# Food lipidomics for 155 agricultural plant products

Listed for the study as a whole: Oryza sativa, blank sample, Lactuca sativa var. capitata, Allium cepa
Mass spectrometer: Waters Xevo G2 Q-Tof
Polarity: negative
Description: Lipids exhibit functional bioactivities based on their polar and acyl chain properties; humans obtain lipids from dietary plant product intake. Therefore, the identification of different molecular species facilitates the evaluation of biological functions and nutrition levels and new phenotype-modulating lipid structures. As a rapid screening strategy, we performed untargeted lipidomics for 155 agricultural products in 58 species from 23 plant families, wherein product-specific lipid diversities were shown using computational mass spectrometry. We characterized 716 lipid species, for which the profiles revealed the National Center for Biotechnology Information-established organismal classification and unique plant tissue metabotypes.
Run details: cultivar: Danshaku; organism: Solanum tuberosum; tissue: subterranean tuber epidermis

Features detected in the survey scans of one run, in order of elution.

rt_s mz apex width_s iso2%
514 322.721 2.7e2 2 -
514 187.941 2.4e2 4 -
514 199.805 1.1e2 1 -
514 670.446 2.2e2 1 -
514 191.020 1.2e2 3 -
515 144.881 5.0e2 2 -
515 195.812 3.6e2 2 -
516 101.934 1.6e2 8 -
516 121.036 1.5e2 3 -
516 669.447 2.8e2 5 -
516 430.639 2.4e2 3 -
516 320.717 3.6e2 6 -
516 142.884 2.8e2 2 -
517 204.933 1.1e2 3 -
517 122.037 1.8e2 2 -
518 146.965 3.0e2 6 -
518 175.060 1.4e2 2 -
518 224.901 1.4e2 2 -
518 197.812 3.5e2 3 -
518 187.941 2.9e2 2 -
518 107.025 2.4e2 2 -
519 182.835 2.7e2 3 -
519 134.898 1.4e2 1 -
519 428.636 1.4e2 3 -
519 293.170 1.3e2 1 -
519 693.461 3.0e2 2 -
519 219.849 2.8e2 2 -
519 319.233 1.8e2 2 -
519 144.884 3.1e2 6 -
519 112.987 1.4e2 2 -
519 322.713 4.7e2 3 -
520 243.903 2.7e2 5 -
520 671.456 4.2e2 2 -
521 199.804 1.5e2 1 -
521 695.461 4.1e2 2 -
521 219.846 4.8e2 2 -
521 243.952 1.5e2 2 -
521 133.044 1.7e2 3 -
522 187.942 1.4e2 3 -
522 195.813 3.4e2 5 -
522 734.468 1.4e2 2 -
523 671.468 4.7e2 5 -
523 197.809 4.0e2 2 -
523 756.447 1.4e2 3 -
523 119.951 1.1e2 2 -
523 221.840 2.0e2 3 -
523 139.008 1.1e2 3 -
523 123.057 1.9e2 1 -
523 146.967 3.2e2 7 -
524 485.282 1.6e2 2 -
524 100.938 3.4e2 1 -
524 693.447 2.9e2 1 -
524 672.462 2.9e2 3 -
524 226.899 1.2e2 3 -
524 695.462 4.8e2 8 -
525 106.040 1.5e2 4 -
525 319.232 2.3e2 3 -
525 115.921 1.2e2 3 -
526 319.222 1.6e2 3 -
527 139.009 1.9e2 1 -
527 148.053 2.0e2 2 -
527 216.884 1.3e2 2 -
527 243.952 2.2e2 2 -
528 697.484 2.4e2 3 -
528 243.900 2.3e2 1 -
528 136.055 1.7e2 2 -
528 344.195 1.2e2 2 -
529 319.227 3.1e2 2 -
529 189.864 2.7e2 2 -
529 219.846 2.6e2 5 -
529 182.838 1.7e2 3 -
529 159.981 1.5e2 2 -
529 318.722 1.3e2 5 -
530 322.712 3.7e2 4 -
530 146.963 2.2e2 2 -
530 485.292 1.8e2 1 -
531 299.199 3.4e2 2 -
531 300.211 1.6e2 2 -
532 123.057 2.5e2 2 -
532 699.502 1.4e2 3 -
532 428.623 1.4e2 3 -
532 144.881 3.9e2 3 -
532 106.043 2.1e2 2 -
532 201.958 1.2e2 4 -
532 160.052 1.8e2 2 -
532 255.819 1.6e2 2 -
532 324.710 1.6e2 2 -
533 695.473 4.8e2 2 -
533 672.463 1.8e2 3 -
533 669.456 1.8e2 7 -
533 322.718 3.9e2 7 -
533 320.719 3.8e2 3 -
534 195.813 2.8e2 3 -
534 191.020 1.1e2 2 -
534 696.475 2.8e2 2 -
534 187.943 1.7e2 1 -
535 182.841 1.6e2 3 -
535 158.897 1.2e2 2 -
535 197.810 4.8e2 2 -
535 221.845 2.9e2 4 -
535 138.022 2.0e2 2 -
535 243.902 2.9e2 2 -
536 142.880 1.7e2 4 -
536 320.715 3.9e2 5 -
536 136.058 1.3e2 2 -
536 693.454 3.4e2 5 -
536 106.041 2.2e2 2 -
536 221.838 2.0e2 3 -
536 672.474 1.7e2 3 -
536 299.208 3.2e2 1 -
536 182.839 1.2e2 2 -
537 195.816 2.5e2 2 -
537 257.820 1.6e2 3 -
537 122.039 2.8e2 3 -
537 139.004 2.3e2 1 -
537 191.859 2.1e2 2 -
537 282.919 1.2e2 2 -
538 671.467 5.0e2 4 -
538 195.812 5.3e2 2 -
538 322.716 4.1e2 3 -
538 693.457 3.5e2 2 -
539 146.966 5.3e2 3 -
539 123.055 1.7e2 1 -
539 144.924 1.1e2 3 -
539 148.051 2.6e2 1 -
539 197.805 2.8e2 1 -
539 119.028 2.4e2 1 -
540 695.472 4.9e2 4 -
540 144.058 1.6e2 3 -
540 111.011 1.3e2 2 -
540 322.714 2.9e2 2 -
540 320.713 2.5e2 2 -
540 119.948 1.7e2 3 -
541 243.896 2.7e2 3 -
541 322.718 3.4e2 5 -
541 142.882 3.2e2 1 -
541 136.054 1.8e2 5 -
541 255.826 1.6e2 6 -
541 146.969 4.4e2 4 -
542 245.948 1.6e2 4 -
542 121.030 1.4e2 3 -
542 344.200 1.2e2 2 -
543 671.476 4.6e2 2 -
543 187.943 2.5e2 2 -
543 300.205 1.8e2 3 -
543 120.060 1.4e2 2 -
543 428.632 1.3e2 2 -
543 299.197 4.6e2 2 -
543 146.965 4.6e2 2 -
543 123.059 2.8e2 2 -
543 694.483 1.6e2 3 -
543 157.934 1.5e2 3 -
543 159.974 1.3e2 4 -
544 221.843 4.8e2 2 -
544 199.805 2.6e2 4 -
544 669.443 2.2e2 2 -
544 197.811 4.5e2 5 -
544 148.052 1.3e2 2 -
545 121.041 1.4e2 2 -
545 107.026 1.3e2 4 -
545 322.711 5.3e2 1 -
545 199.809 2.2e2 2 -
546 201.958 2.4e2 3 -
546 243.897 3.6e2 3 -
546 299.201 5.2e2 2 -
546 293.174 2.3e2 1 -
547 146.883 1.1e2 2 -
547 695.461 4.2e2 1 -
547 146.970 4.1e2 2 -
547 669.456 2.6e2 1 -
548 182.836 1.8e2 1 -
548 195.812 4.1e2 1 -
548 144.880 2.6e2 2 -
548 159.978 1.8e2 3 -
548 158.891 1.4e2 3 -
548 697.472 1.3e2 4 -
548 485.286 1.1e2 2 -
548 148.054 2.2e2 4 -
548 136.054 1.5e2 3 -
548 697.487 1.2e2 2 -
549 243.905 2.7e2 2 -
550 669.446 2.8e2 2 -
550 182.836 1.7e2 1 -
550 124.051 1.6e2 3 -
550 324.719 2.0e2 2 -
550 146.967 5.5e2 2 -
550 669.458 2.7e2 2 -
550 245.892 2.2e2 2 -
550 144.885 3.1e2 2 -
550 106.040 2.0e2 2 -
550 199.805 1.9e2 4 -
551 142.880 4.1e2 1 -
551 133.039 1.5e2 2 -
551 169.875 1.2e2 2 -
551 671.472 3.1e2 1 -
551 159.973 1.5e2 2 -
552 693.455 3.8e2 1 -
552 299.202 4.6e2 2 -
552 115.920 1.3e2 2 -
552 107.025 2.7e2 4 -
